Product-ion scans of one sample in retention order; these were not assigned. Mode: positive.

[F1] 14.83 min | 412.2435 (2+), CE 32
mz=79.1747 int=3 / mz=80.9472 int=6
mz=86.0954 int=4 / mz=91.0544 int=5
mz=100.1122 int=7 / mz=103.7762 int=4
mz=129.6497 int=4 / mz=184.0739 int=7
mz=311.2917 int=8 / mz=412.2420 int=100
mz=559.1597 int=4 / mz=801.4918 int=8
mz=802.4905 int=4

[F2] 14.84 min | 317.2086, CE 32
mz=106.0860 int=1 / mz=317.2090 int=100

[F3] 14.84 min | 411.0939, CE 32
mz=80.9479 int=1 / mz=163.9638 int=1
mz=184.0735 int=1 / mz=263.1320 int=2
mz=291.0807 int=1 / mz=351.1804 int=1
mz=379.1761 int=4 / mz=379.2646 int=2
mz=411.0936 int=100

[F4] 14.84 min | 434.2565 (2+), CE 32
mz=60.6200 int=1 / mz=75.6872 int=1
mz=89.0598 int=2 / mz=133.0861 int=2
mz=184.0742 int=2 / mz=425.3019 int=2
mz=425.8100 int=1 / mz=434.2563 int=100
mz=845.5352 int=7 / mz=846.5247 int=3

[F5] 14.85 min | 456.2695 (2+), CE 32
mz=89.0597 int=2 / mz=114.0594 int=1
mz=133.0856 int=1 / mz=190.8735 int=1
mz=203.8817 int=3 / mz=215.8817 int=1
mz=217.8592 int=1 / mz=308.9422 int=1
mz=393.8592 int=1 / mz=411.8661 int=4
mz=441.9122 int=3 / mz=456.2696 int=100
mz=889.5513 int=7 / mz=890.5552 int=3

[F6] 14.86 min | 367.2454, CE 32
mz=80.9477 int=100 / mz=90.9047 int=30
mz=311.1655 int=78 / mz=335.1956 int=31

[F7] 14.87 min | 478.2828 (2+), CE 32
mz=80.9480 int=1 / mz=89.0592 int=2
mz=110.1912 int=1 / mz=119.5770 int=1
mz=133.0854 int=2 / mz=248.8177 int=1
mz=343.1927 int=1 / mz=478.2828 int=100
mz=497.1854 int=1 / mz=933.5844 int=6
mz=934.5953 int=3

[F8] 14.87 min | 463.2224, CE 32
mz=51.4658 int=3 / mz=51.4706 int=2
mz=63.4365 int=1 / mz=114.7227 int=2
mz=176.9925 int=15 / mz=209.4100 int=2
mz=463.2205 int=100

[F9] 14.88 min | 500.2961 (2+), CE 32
mz=80.9480 int=1 / mz=89.0597 int=2
mz=125.0637 int=1 / mz=125.0841 int=1
mz=133.0857 int=1 / mz=500.2959 int=100
mz=509.2725 int=1 / mz=977.6066 int=6
mz=978.5879 int=3

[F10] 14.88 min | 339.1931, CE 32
mz=67.9349 int=17 / mz=80.9481 int=17
mz=83.9295 int=14 / mz=202.8746 int=88
mz=203.8745 int=15 / mz=218.8683 int=63
mz=219.8720 int=18 / mz=220.8847 int=86
mz=292.9242 int=25 / mz=304.9441 int=70
mz=310.9342 int=100 / mz=321.1823 int=47
mz=322.9513 int=98 / mz=328.9429 int=34

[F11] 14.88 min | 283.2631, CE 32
mz=57.0701 int=14 / mz=67.0540 int=9
mz=69.0694 int=7 / mz=71.0856 int=13
mz=80.9476 int=10 / mz=81.0699 int=16
mz=84.9594 int=16 / mz=89.0599 int=9
mz=93.0697 int=9 / mz=95.0850 int=14
mz=109.1012 int=13 / mz=135.1176 int=11
mz=251.1794 int=11 / mz=283.2651 int=100

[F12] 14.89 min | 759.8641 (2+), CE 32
mz=397.9054 int=7 / mz=405.8736 int=12
mz=435.9196 int=9 / mz=439.9148 int=31
mz=440.9188 int=7 / mz=453.9269 int=10
mz=584.9080 int=9 / mz=596.8970 int=16
mz=597.9033 int=8 / mz=598.8911 int=100
mz=599.8921 int=32 / mz=600.8864 int=8
mz=757.8664 int=25 / mz=920.8378 int=10

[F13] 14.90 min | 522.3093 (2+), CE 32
mz=89.0600 int=2 / mz=104.1073 int=1
mz=130.5658 int=1 / mz=133.0862 int=2
mz=177.1133 int=1 / mz=184.0747 int=1
mz=265.2717 int=1 / mz=509.2752 int=1
mz=522.3097 int=100 / mz=553.2998 int=1
mz=1021.6270 int=7 / mz=1022.6299 int=3

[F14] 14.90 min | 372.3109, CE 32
mz=88.0392 int=4 / mz=98.0965 int=39
mz=116.1074 int=13 / mz=140.1067 int=18
mz=144.1021 int=38 / mz=158.1178 int=24
mz=204.1222 int=4 / mz=283.2630 int=58
mz=312.2960 int=7 / mz=313.3008 int=25
mz=326.3053 int=100

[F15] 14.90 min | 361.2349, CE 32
mz=249.1098 int=1 / mz=361.2349 int=100

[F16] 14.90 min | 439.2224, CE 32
mz=80.9474 int=1 / mz=176.9923 int=18
mz=184.0726 int=3 / mz=284.1366 int=1
mz=297.8136 int=1 / mz=393.1681 int=3
mz=439.2214 int=100

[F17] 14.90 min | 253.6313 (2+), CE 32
mz=57.0704 int=24 / mz=84.9602 int=22
mz=95.0861 int=13 / mz=98.9843 int=38
mz=129.5251 int=14 / mz=141.0546 int=31
mz=148.5328 int=49 / mz=157.5382 int=38
mz=163.0072 int=15 / mz=175.0072 int=22
mz=179.1079 int=13 / mz=184.0744 int=15
mz=197.1176 int=100 / mz=253.6296 int=25

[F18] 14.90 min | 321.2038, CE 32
mz=80.9479 int=41 / mz=174.9990 int=38
mz=188.8790 int=54 / mz=204.8739 int=66
mz=206.8895 int=92 / mz=222.8826 int=100
mz=289.1775 int=82 / mz=306.9402 int=80

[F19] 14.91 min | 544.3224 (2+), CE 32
mz=89.0597 int=2 / mz=133.0866 int=2
mz=136.0685 int=1 / mz=177.1122 int=1
mz=184.0735 int=1 / mz=302.8012 int=1
mz=544.3220 int=100 / mz=553.3018 int=1
mz=1065.6528 int=7 / mz=1066.6738 int=3

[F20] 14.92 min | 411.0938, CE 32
mz=80.9481 int=2 / mz=134.8680 int=2
mz=184.0753 int=2 / mz=233.9006 int=2
mz=350.2310 int=1 / mz=355.2209 int=2
mz=379.1735 int=1 / mz=411.0939 int=100

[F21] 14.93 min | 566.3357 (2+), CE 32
mz=80.0545 int=1 / mz=80.9479 int=1
mz=87.0430 int=1 / mz=89.0597 int=2
mz=133.0864 int=3 / mz=141.5725 int=1
mz=177.1128 int=1 / mz=221.1417 int=1
mz=264.0682 int=1 / mz=367.5602 int=1
mz=566.3358 int=100 / mz=703.6301 int=1
mz=1109.6775 int=6 / mz=1110.6912 int=3

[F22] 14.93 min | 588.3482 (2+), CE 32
mz=89.0597 int=1 / mz=133.0865 int=1
mz=147.0754 int=1 / mz=147.0980 int=1
mz=147.2010 int=1 / mz=201.1132 int=1
mz=264.2706 int=1 / mz=312.2986 int=1
mz=552.8204 int=1 / mz=553.3041 int=1
mz=588.3486 int=100 / mz=597.3127 int=1
mz=1153.7196 int=7 / mz=1154.7087 int=3

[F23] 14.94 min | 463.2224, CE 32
mz=87.0631 int=8 / mz=120.9350 int=7
mz=121.9866 int=9 / mz=176.9925 int=100
mz=185.0410 int=8 / mz=353.1794 int=18
mz=371.1820 int=9 / mz=405.2636 int=13

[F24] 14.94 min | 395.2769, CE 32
mz=395.0349 int=1 / mz=395.2771 int=100

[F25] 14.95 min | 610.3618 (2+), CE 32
mz=89.0592 int=2 / mz=154.5187 int=1
mz=376.2796 int=1 / mz=427.0247 int=1
mz=610.3621 int=100 / mz=1197.7363 int=5
mz=1198.7415 int=4

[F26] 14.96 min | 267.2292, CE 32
mz=57.0702 int=36 / mz=80.9478 int=59
mz=81.0700 int=52 / mz=95.0852 int=87
mz=104.9476 int=58 / mz=106.9641 int=100
mz=109.1013 int=59 / mz=140.8954 int=36
mz=179.1441 int=35 / mz=206.9298 int=41
mz=211.1341 int=53 / mz=220.9546 int=73
mz=222.8866 int=42 / mz=238.9673 int=66

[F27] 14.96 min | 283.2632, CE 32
mz=57.0701 int=91 / mz=69.0699 int=96
mz=80.9479 int=51 / mz=81.0698 int=89
mz=83.0853 int=65 / mz=84.9599 int=63
mz=89.0598 int=57 / mz=95.0855 int=92
mz=109.1015 int=65 / mz=121.1015 int=51
mz=123.1177 int=57 / mz=135.1169 int=51
mz=227.0835 int=100 / mz=251.1806 int=51

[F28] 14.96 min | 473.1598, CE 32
mz=80.9480 int=31 / mz=153.0218 int=34
mz=157.0185 int=29 / mz=167.0366 int=42
mz=179.0382 int=35 / mz=181.0537 int=35
mz=205.0537 int=30 / mz=207.0688 int=24
mz=228.9392 int=100 / mz=289.1443 int=39
mz=293.9795 int=34 / mz=306.9874 int=35
mz=321.0049 int=47 / mz=335.0197 int=25

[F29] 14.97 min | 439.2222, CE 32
mz=80.9475 int=1 / mz=176.9925 int=16
mz=184.0734 int=2 / mz=238.0140 int=2
mz=239.0220 int=1 / mz=282.0378 int=2
mz=283.0477 int=2 / mz=326.0665 int=1
mz=439.2208 int=100

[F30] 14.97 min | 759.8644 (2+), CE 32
mz=397.9053 int=7 / mz=405.8753 int=12
mz=435.9215 int=10 / mz=439.9153 int=29
mz=453.9292 int=10 / mz=584.9033 int=8
mz=596.8980 int=16 / mz=597.9020 int=9
mz=598.8914 int=100 / mz=599.8922 int=31
mz=600.8908 int=7 / mz=612.8925 int=7
mz=757.8655 int=22 / mz=920.8392 int=10

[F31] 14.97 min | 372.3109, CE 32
mz=57.0693 int=6 / mz=71.0852 int=4
mz=88.0394 int=61 / mz=95.0847 int=4
mz=98.0965 int=19 / mz=116.0694 int=5
mz=140.1064 int=18 / mz=144.1021 int=36
mz=158.1176 int=36 / mz=204.1190 int=5
mz=283.2628 int=74 / mz=313.3013 int=10
mz=326.3051 int=100 / mz=372.3073 int=96

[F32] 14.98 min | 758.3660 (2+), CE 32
mz=184.0727 int=18 / mz=405.8702 int=14
mz=435.9259 int=12 / mz=437.9239 int=13
mz=439.9149 int=31 / mz=453.9201 int=12
mz=596.8967 int=54 / mz=597.8976 int=14
mz=598.8901 int=100 / mz=599.8901 int=40
mz=755.8765 int=13 / mz=916.8496 int=12
mz=917.8378 int=15 / mz=918.8453 int=17

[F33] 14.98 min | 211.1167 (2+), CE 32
mz=57.0704 int=23 / mz=99.0814 int=33
mz=104.9842 int=42 / mz=118.9638 int=21
mz=127.9557 int=36 / mz=132.9796 int=100
mz=134.9955 int=56 / mz=145.9667 int=45
mz=159.9823 int=52 / mz=163.0016 int=69
mz=163.9789 int=21 / mz=177.9928 int=42
mz=178.9852 int=88 / mz=196.9690 int=20

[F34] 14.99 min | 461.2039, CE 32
mz=124.9381 int=5 / mz=268.1412 int=1
mz=323.8255 int=1 / mz=461.2018 int=100

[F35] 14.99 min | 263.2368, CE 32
mz=67.0543 int=37 / mz=81.0700 int=83
mz=95.0855 int=100 / mz=109.1017 int=71
mz=121.1019 int=21 / mz=123.1171 int=35
mz=133.1017 int=24 / mz=149.1327 int=18
mz=151.1486 int=36 / mz=161.1332 int=25
mz=163.1480 int=20 / mz=208.8840 int=26
mz=216.9267 int=21 / mz=245.2262 int=57

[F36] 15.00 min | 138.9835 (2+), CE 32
mz=67.5903 int=100

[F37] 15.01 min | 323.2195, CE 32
mz=72.9372 int=27 / mz=80.9479 int=17
mz=84.9382 int=19 / mz=190.8725 int=45
mz=191.8783 int=12 / mz=206.8681 int=24
mz=208.8831 int=91 / mz=218.8669 int=29
mz=220.8844 int=22 / mz=224.8797 int=18
mz=290.9279 int=15 / mz=308.9341 int=65
mz=309.9395 int=10 / mz=323.2157 int=100

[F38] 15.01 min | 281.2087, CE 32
mz=57.0702 int=66 / mz=73.8865 int=52
mz=80.9483 int=100 / mz=81.0697 int=70
mz=84.9598 int=95 / mz=95.0855 int=90
mz=97.1020 int=87 / mz=99.0434 int=54
mz=109.1012 int=57 / mz=165.0923 int=71
mz=180.8880 int=65 / mz=208.8824 int=63
mz=220.9057 int=54 / mz=226.8927 int=80

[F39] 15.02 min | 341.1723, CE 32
mz=309.2019 int=1 / mz=341.1721 int=100

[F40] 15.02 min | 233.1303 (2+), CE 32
mz=57.0702 int=40 / mz=84.9597 int=8
mz=145.0173 int=9 / mz=155.0379 int=15
mz=163.0276 int=7 / mz=173.0489 int=31
mz=189.0455 int=14 / mz=191.0583 int=6
mz=201.0447 int=49 / mz=207.0530 int=8
mz=219.0193 int=11 / mz=233.1298 int=100
mz=251.0809 int=6 / mz=353.1280 int=38

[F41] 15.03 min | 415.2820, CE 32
mz=123.0241 int=2 / mz=415.2819 int=100

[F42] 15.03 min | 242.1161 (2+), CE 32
mz=57.0701 int=7 / mz=111.0115 int=4
mz=135.0802 int=12 / mz=163.9977 int=5
mz=182.9408 int=17 / mz=183.9121 int=26
mz=184.5609 int=4 / mz=200.9521 int=5
mz=201.9231 int=9 / mz=206.5731 int=100
mz=207.0163 int=7 / mz=207.0746 int=20
mz=242.1148 int=29

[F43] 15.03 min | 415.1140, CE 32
mz=123.0240 int=100

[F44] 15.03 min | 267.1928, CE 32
mz=57.0701 int=37 / mz=69.0700 int=53
mz=81.0695 int=55 / mz=95.0855 int=93
mz=104.9483 int=37 / mz=106.9636 int=100
mz=109.1010 int=58 / mz=123.1157 int=35
mz=188.9155 int=47 / mz=206.9240 int=38
mz=211.1356 int=47 / mz=220.9544 int=62
mz=222.8839 int=38 / mz=238.9660 int=44

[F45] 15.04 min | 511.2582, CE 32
mz=118.0874 int=9 / mz=145.0175 int=5
mz=189.0443 int=6 / mz=207.0544 int=5
mz=233.0701 int=19 / mz=263.1283 int=6
mz=351.1877 int=4 / mz=411.1938 int=12
mz=421.2235 int=6 / mz=429.2024 int=13
mz=439.2363 int=5 / mz=443.2153 int=5
mz=447.2139 int=15 / mz=465.2526 int=100

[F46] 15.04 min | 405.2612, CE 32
mz=86.0969 int=2 / mz=127.0355 int=2
mz=255.1495 int=2 / mz=349.8181 int=2
mz=355.2588 int=2 / mz=391.1819 int=5
mz=405.2666 int=100

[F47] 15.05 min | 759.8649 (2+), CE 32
mz=184.0749 int=6 / mz=397.9058 int=6
mz=405.8744 int=11 / mz=435.9189 int=9
mz=439.9156 int=28 / mz=453.9287 int=11
mz=584.9033 int=7 / mz=596.8954 int=16
mz=597.8963 int=8 / mz=598.8914 int=100
mz=599.8918 int=31 / mz=612.8899 int=6
mz=757.8676 int=21 / mz=920.8369 int=10

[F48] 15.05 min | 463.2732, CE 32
mz=373.1673 int=6 / mz=395.2262 int=44
mz=413.2365 int=66 / mz=429.1937 int=9
mz=431.2473 int=93 / mz=449.2579 int=100

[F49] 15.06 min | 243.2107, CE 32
mz=81.0700 int=7 / mz=95.0856 int=9
mz=107.0856 int=6 / mz=109.1014 int=5
mz=121.1012 int=5 / mz=133.1014 int=7
mz=135.1169 int=9 / mz=147.1169 int=12
mz=149.1328 int=8 / mz=161.1326 int=8
mz=173.1327 int=6 / mz=187.1480 int=11
mz=225.1640 int=8 / mz=243.2125 int=100

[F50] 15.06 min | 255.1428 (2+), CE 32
mz=57.0702 int=15 / mz=84.9599 int=1
mz=145.0172 int=3 / mz=152.0601 int=1
mz=163.0280 int=2 / mz=189.0435 int=5
mz=207.0540 int=2 / mz=233.0697 int=8
mz=251.0806 int=1 / mz=255.1431 int=100
mz=277.0958 int=7 / mz=353.1242 int=1
mz=397.1534 int=15 / mz=398.1588 int=2

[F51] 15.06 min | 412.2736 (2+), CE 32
mz=135.1169 int=6 / mz=147.1167 int=6
mz=357.2787 int=100 / mz=358.2819 int=17
mz=395.2262 int=20 / mz=398.2632 int=6
mz=410.1835 int=7 / mz=414.2408 int=7
mz=430.2091 int=10 / mz=431.2467 int=69
mz=432.2495 int=12 / mz=449.2571 int=70
mz=450.2609 int=12 / mz=467.2683 int=7

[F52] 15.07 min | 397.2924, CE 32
mz=216.1614 int=1 / mz=239.0380 int=1
mz=257.0490 int=1 / mz=302.7932 int=1
mz=313.1119 int=1 / mz=331.1201 int=1
mz=369.1784 int=1 / mz=387.1901 int=1
mz=387.8861 int=1 / mz=397.2926 int=100

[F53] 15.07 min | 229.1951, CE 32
mz=95.0857 int=6 / mz=105.0702 int=5
mz=107.0858 int=6 / mz=119.0855 int=7
mz=121.1017 int=7 / mz=133.1013 int=9
mz=135.1169 int=8 / mz=145.1009 int=6
mz=147.1170 int=8 / mz=159.1170 int=8
mz=173.1323 int=10 / mz=187.1481 int=5
mz=211.1485 int=7 / mz=229.1968 int=100

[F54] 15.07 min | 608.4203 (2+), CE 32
mz=147.1165 int=6 / mz=161.1328 int=5
mz=357.2792 int=100 / mz=358.2836 int=17
mz=395.2250 int=19 / mz=413.2359 int=27
mz=431.2469 int=62 / mz=432.2491 int=8
mz=449.2576 int=32 / mz=787.5270 int=6
mz=805.5331 int=20 / mz=806.5268 int=7
mz=823.5419 int=47 / mz=824.5334 int=15

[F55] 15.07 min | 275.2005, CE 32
mz=81.0701 int=50 / mz=95.0855 int=71
mz=105.0702 int=47 / mz=107.0854 int=54
mz=109.1009 int=47 / mz=119.0854 int=57
mz=121.1013 int=55 / mz=133.1013 int=92
mz=135.1164 int=61 / mz=147.1168 int=100
mz=161.1320 int=95 / mz=215.1812 int=59
mz=239.1804 int=61 / mz=257.1898 int=78

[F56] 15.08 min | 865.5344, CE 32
mz=80.9479 int=60 / mz=437.2632 int=38
mz=473.2430 int=100

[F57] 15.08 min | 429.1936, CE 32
mz=156.9794 int=7 / mz=174.9901 int=48
mz=185.0145 int=5 / mz=189.0063 int=5
mz=203.0212 int=10 / mz=299.1253 int=4
mz=337.1810 int=5 / mz=355.1566 int=10
mz=357.2784 int=6 / mz=373.1671 int=91
mz=387.1827 int=9 / mz=405.1567 int=6
mz=411.1946 int=5 / mz=429.1937 int=100

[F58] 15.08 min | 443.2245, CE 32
mz=307.1148 int=5 / mz=333.1313 int=5
mz=335.1462 int=13 / mz=407.1716 int=4
mz=409.1830 int=9 / mz=411.1985 int=59
mz=429.2094 int=100 / mz=443.2209 int=12

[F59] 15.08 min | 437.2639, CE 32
mz=184.0731 int=2 / mz=187.1950 int=1
mz=302.8138 int=1 / mz=315.2102 int=1
mz=419.2501 int=3 / mz=437.2630 int=100

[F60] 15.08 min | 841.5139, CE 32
mz=174.9903 int=10 / mz=373.1670 int=36
mz=409.1734 int=14 / mz=410.1897 int=9
mz=411.1889 int=64 / mz=412.2044 int=22
mz=413.1998 int=50 / mz=429.1962 int=100
mz=430.2112 int=15 / mz=431.2099 int=55
mz=447.2051 int=9 / mz=449.2216 int=14
mz=823.4897 int=11 / mz=841.5120 int=46

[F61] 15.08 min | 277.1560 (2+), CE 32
mz=57.0702 int=10 / mz=69.2837 int=1
mz=152.0594 int=1 / mz=174.0721 int=1
mz=189.0439 int=2 / mz=207.0544 int=1
mz=208.8835 int=1 / mz=233.0695 int=4
mz=233.1887 int=2 / mz=235.1691 int=2
mz=277.1559 int=100 / mz=321.1227 int=2
mz=397.1522 int=1 / mz=441.1804 int=6

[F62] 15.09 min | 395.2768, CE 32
mz=395.0354 int=1 / mz=395.2769 int=100
mz=395.4674 int=1

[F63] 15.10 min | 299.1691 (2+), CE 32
mz=57.0702 int=7 / mz=74.7863 int=1
mz=145.0166 int=1 / mz=161.0651 int=1
mz=189.0437 int=2 / mz=196.0853 int=1
mz=207.0544 int=1 / mz=233.0697 int=4
mz=277.0954 int=2 / mz=299.1690 int=100
mz=321.1223 int=1 / mz=365.1472 int=1
mz=441.1841 int=1 / mz=485.2038 int=3

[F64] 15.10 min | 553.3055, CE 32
mz=145.0172 int=6 / mz=163.0284 int=6
mz=189.0435 int=14 / mz=207.0532 int=8
mz=233.0695 int=22 / mz=251.0797 int=5
mz=259.0859 int=3 / mz=263.1318 int=2
mz=277.0969 int=11 / mz=303.1111 int=4
mz=437.2574 int=2 / mz=465.2558 int=2
mz=509.2782 int=7 / mz=553.3014 int=100

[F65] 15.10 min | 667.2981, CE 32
mz=145.0171 int=8 / mz=163.0279 int=8
mz=189.0430 int=18 / mz=207.0554 int=12
mz=233.0703 int=34 / mz=251.0793 int=8
mz=277.0945 int=15 / mz=509.2760 int=9
mz=553.3049 int=100

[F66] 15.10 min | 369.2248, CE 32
mz=80.9479 int=4 / mz=84.9596 int=2
mz=95.0866 int=2 / mz=115.9755 int=2
mz=144.1772 int=2 / mz=145.8959 int=2
mz=147.1185 int=3 / mz=215.8179 int=3
mz=281.1404 int=4 / mz=319.1980 int=10
mz=337.2053 int=31 / mz=355.2136 int=15
mz=369.2273 int=100

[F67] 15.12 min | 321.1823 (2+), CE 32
mz=57.0702 int=5 / mz=145.0158 int=1
mz=158.9952 int=1 / mz=173.0121 int=1
mz=189.0429 int=2 / mz=205.0896 int=1
mz=218.1002 int=1 / mz=233.0703 int=3
mz=275.1151 int=4 / mz=277.0957 int=2
mz=293.1262 int=3 / mz=299.1710 int=2
mz=321.1797 int=100 / mz=529.2299 int=2

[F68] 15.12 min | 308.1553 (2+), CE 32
mz=57.0701 int=54 / mz=80.9486 int=10
mz=135.0810 int=16 / mz=161.0473 int=8
mz=162.9902 int=7 / mz=207.0173 int=14
mz=208.8843 int=11 / mz=251.0441 int=8
mz=272.6125 int=100 / mz=273.1144 int=23
mz=308.1538 int=88 / mz=502.1844 int=17
mz=503.1763 int=39 / mz=504.1824 int=10

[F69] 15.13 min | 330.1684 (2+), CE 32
mz=57.0702 int=92 / mz=98.9836 int=8
mz=135.0803 int=20 / mz=162.9890 int=11
mz=188.1157 int=11 / mz=207.0166 int=20
mz=251.0426 int=12 / mz=294.6257 int=77
mz=295.1263 int=17 / mz=310.6211 int=10
mz=330.1665 int=100 / mz=546.2153 int=16
mz=547.2054 int=55 / mz=548.2018 int=13

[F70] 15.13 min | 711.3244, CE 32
mz=86.0961 int=7 / mz=125.0001 int=8
mz=145.0176 int=9 / mz=163.0279 int=6
mz=184.0735 int=100 / mz=189.0430 int=14
mz=207.0539 int=8 / mz=233.0697 int=30
mz=251.0800 int=7 / mz=259.0855 int=5
mz=277.0971 int=15 / mz=553.2994 int=7
mz=597.3322 int=89 / mz=711.3214 int=6

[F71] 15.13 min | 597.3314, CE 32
mz=145.0175 int=5 / mz=163.0281 int=3
mz=189.0433 int=9 / mz=207.0531 int=6
mz=233.0701 int=15 / mz=251.0802 int=4
mz=277.0959 int=8 / mz=303.1075 int=3
mz=321.1224 int=3 / mz=403.8766 int=3
mz=433.9217 int=2 / mz=437.9171 int=2
mz=553.3014 int=3 / mz=597.3364 int=100

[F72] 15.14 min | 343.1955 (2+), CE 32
mz=57.0702 int=4 / mz=85.7917 int=1
mz=152.0609 int=1 / mz=174.0723 int=1
mz=183.0780 int=1 / mz=189.0433 int=2
mz=227.1037 int=1 / mz=233.0699 int=3
mz=240.1107 int=1 / mz=277.0966 int=2
mz=321.1890 int=2 / mz=321.6814 int=1
mz=343.1955 int=100 / mz=573.2554 int=1

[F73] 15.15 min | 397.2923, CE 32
mz=57.0698 int=1 / mz=66.0469 int=1
mz=80.9478 int=2 / mz=184.0752 int=1
mz=242.0873 int=1 / mz=377.2020 int=1
mz=383.1158 int=1 / mz=397.2937 int=100

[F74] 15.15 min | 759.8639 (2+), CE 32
mz=291.8060 int=7 / mz=397.9047 int=6
mz=405.8735 int=12 / mz=435.9216 int=9
mz=439.9156 int=27 / mz=453.9281 int=10
mz=584.8987 int=6 / mz=596.8980 int=15
mz=597.9024 int=9 / mz=598.8909 int=100
mz=599.8925 int=29 / mz=600.8884 int=6
mz=757.8665 int=19 / mz=920.8340 int=10

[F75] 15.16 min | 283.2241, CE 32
mz=55.0542 int=1 / mz=57.0700 int=1
mz=67.0539 int=1 / mz=69.0694 int=1
mz=80.9475 int=1 / mz=81.0694 int=2
mz=83.0852 int=1 / mz=95.0846 int=2
mz=97.1008 int=1 / mz=109.1003 int=1
mz=135.1162 int=1 / mz=251.1817 int=1
mz=265.2510 int=1 / mz=283.2221 int=100

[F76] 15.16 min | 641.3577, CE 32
mz=101.0756 int=3 / mz=163.0276 int=4
mz=189.0450 int=5 / mz=207.0541 int=3
mz=233.0717 int=10 / mz=277.1015 int=7
mz=297.8688 int=3 / mz=641.3614 int=100

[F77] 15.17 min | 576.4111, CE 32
mz=57.0705 int=44 / mz=80.9479 int=100
mz=89.0599 int=95 / mz=133.0857 int=75
mz=184.0717 int=41 / mz=277.2165 int=37
mz=559.3851 int=55

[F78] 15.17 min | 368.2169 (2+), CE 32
mz=79.2663 int=2 / mz=368.2170 int=100
mz=713.4452 int=52 / mz=714.4485 int=13

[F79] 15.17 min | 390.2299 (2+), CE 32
mz=390.2300 int=100 / mz=757.4716 int=18
mz=758.4742 int=6

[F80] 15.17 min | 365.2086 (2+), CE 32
mz=57.0702 int=4 / mz=91.2951 int=1
mz=174.0732 int=1 / mz=189.0442 int=1
mz=196.0856 int=1 / mz=227.1041 int=1
mz=233.0692 int=3 / mz=249.1211 int=1
mz=277.0959 int=2 / mz=321.1198 int=1
mz=336.9318 int=2 / mz=343.1942 int=3
mz=365.2087 int=100 / mz=617.2755 int=1

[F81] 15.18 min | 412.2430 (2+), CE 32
mz=103.0506 int=1 / mz=103.0684 int=1
mz=412.2430 int=100 / mz=801.4979 int=15
mz=802.4985 int=5

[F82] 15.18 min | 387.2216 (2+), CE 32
mz=57.0702 int=5 / mz=96.7972 int=1
mz=189.0426 int=1 / mz=196.0860 int=1
mz=207.0548 int=1 / mz=218.0998 int=1
mz=233.0699 int=3 / mz=251.0794 int=1
mz=277.0950 int=2 / mz=365.2144 int=2
mz=365.7098 int=1 / mz=387.2213 int=100
mz=645.3530 int=1 / mz=757.4739 int=2

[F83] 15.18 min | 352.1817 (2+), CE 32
mz=57.0702 int=94 / mz=80.9487 int=29
mz=112.5301 int=21 / mz=126.9266 int=22
mz=144.3115 int=22 / mz=203.8744 int=65
mz=219.8676 int=54 / mz=221.8872 int=30
mz=242.4385 int=25 / mz=305.9427 int=67
mz=316.6440 int=22 / mz=323.9492 int=100
mz=352.1843 int=71 / mz=591.2260 int=39

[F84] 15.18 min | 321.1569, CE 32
mz=57.0700 int=68 / mz=145.0170 int=44
mz=188.8790 int=41 / mz=205.1592 int=80
mz=206.8885 int=75 / mz=216.8759 int=35
mz=220.8676 int=42 / mz=222.8838 int=68
mz=233.0673 int=47 / mz=275.1156 int=70
mz=277.1004 int=36 / mz=293.1287 int=76
mz=303.2309 int=80 / mz=306.9408 int=100

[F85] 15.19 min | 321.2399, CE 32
mz=57.0704 int=47 / mz=80.9484 int=73
mz=205.1623 int=43 / mz=205.8834 int=44
mz=206.8908 int=99 / mz=220.8691 int=52
mz=222.8837 int=84 / mz=275.1188 int=45
mz=289.1764 int=51 / mz=293.1300 int=74
mz=293.9266 int=52 / mz=302.7656 int=46
mz=306.9392 int=100

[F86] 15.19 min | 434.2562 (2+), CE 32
mz=108.5541 int=1 / mz=108.5728 int=1
mz=434.2558 int=100 / mz=845.5235 int=11
mz=846.5257 int=4

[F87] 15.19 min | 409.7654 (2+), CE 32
mz=57.0701 int=100 / mz=89.0595 int=14
mz=121.0647 int=6 / mz=189.0436 int=11
mz=196.0870 int=8 / mz=233.0687 int=26
mz=277.0958 int=13 / mz=321.1200 int=6
mz=387.2195 int=15 / mz=437.2314 int=6
mz=689.3702 int=84 / mz=690.3847 int=21
mz=801.4993 int=40 / mz=802.4974 int=11

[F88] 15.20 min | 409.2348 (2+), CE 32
mz=57.0702 int=9 / mz=89.0597 int=1
mz=189.0434 int=2 / mz=196.0862 int=1
mz=207.0547 int=1 / mz=233.0698 int=3
mz=240.1108 int=1 / mz=277.0950 int=2
mz=321.1204 int=1 / mz=387.2197 int=2
mz=409.2352 int=100 / mz=669.4167 int=1
mz=689.3686 int=9 / mz=801.5035 int=4

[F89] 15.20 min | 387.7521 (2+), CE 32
mz=57.0702 int=100 / mz=89.0604 int=19
mz=96.7994 int=24 / mz=96.9377 int=16
mz=159.0667 int=20 / mz=184.0762 int=20
mz=233.0695 int=76 / mz=262.1282 int=22
mz=277.0984 int=35 / mz=302.7657 int=16
mz=365.2109 int=28 / mz=365.7106 int=26
mz=645.3354 int=47 / mz=757.4763 int=31

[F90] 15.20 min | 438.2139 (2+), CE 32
mz=184.0731 int=7 / mz=189.0429 int=7
mz=207.0534 int=5 / mz=233.0692 int=15
mz=277.0970 int=8 / mz=420.2256 int=100
mz=420.7270 int=33 / mz=817.4711 int=7

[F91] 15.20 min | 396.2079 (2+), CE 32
mz=57.0702 int=100 / mz=80.9475 int=26
mz=82.4180 int=11 / mz=139.0342 int=17
mz=159.1268 int=22 / mz=161.0453 int=21
mz=183.0602 int=14 / mz=216.4206 int=13
mz=251.0437 int=22 / mz=311.2084 int=38
mz=360.1633 int=13 / mz=449.6925 int=12
mz=679.2761 int=41 / mz=680.2743 int=19

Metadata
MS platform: Thermo Q Exactive HF-X Orbitrap
Preparation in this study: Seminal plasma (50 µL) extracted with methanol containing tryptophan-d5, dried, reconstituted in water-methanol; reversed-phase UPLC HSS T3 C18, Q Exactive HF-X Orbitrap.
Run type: pooled QC
Sample: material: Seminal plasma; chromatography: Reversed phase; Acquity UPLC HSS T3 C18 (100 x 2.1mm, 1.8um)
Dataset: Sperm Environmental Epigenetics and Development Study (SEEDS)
